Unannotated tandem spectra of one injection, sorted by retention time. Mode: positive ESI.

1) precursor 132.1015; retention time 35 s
117.057[999]

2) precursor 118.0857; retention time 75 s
100.934[999]

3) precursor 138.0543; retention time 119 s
102.203[54]
108.079[999]

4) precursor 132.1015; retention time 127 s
118.069[999]

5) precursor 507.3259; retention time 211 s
109.067[27]
112.053[120]
126.062[51]
142.056[135]
149.027[39]
155.069[110]
171.062[63]
173.067[37]
184.104[37]
201.107[27]
421.229[59]
422.218[48]
460.373[68]
507.326[999]

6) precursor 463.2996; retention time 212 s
111.040[55]
113.049[42]
117.073[73]
127.034[94]
156.074[80]
167.141[63]
186.095[43]
199.089[90]
215.087[75]
291.216[59]
296.212[48]
338.156[51]
461.076[44]
463.300[999]

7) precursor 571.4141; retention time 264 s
278.000[23]
282.312[56]
287.142[21]
287.167[31]
307.140[88]
402.965[21]
413.319[36]
433.808[114]
509.288[68]
531.332[13]
568.067[25]
571.418[999]

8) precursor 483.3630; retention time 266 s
101.028[47]
111.096[51]
190.087[51]
199.101[122]
217.099[37]
423.269[47]
483.368[999]

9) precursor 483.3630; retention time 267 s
111.092[231]
247.729[38]
483.360[999]

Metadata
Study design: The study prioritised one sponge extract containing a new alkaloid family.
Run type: standard
Method: UPLC-QTOF MS/MS, Agilent 6545
Title: Marine Specimens Lab
Accession: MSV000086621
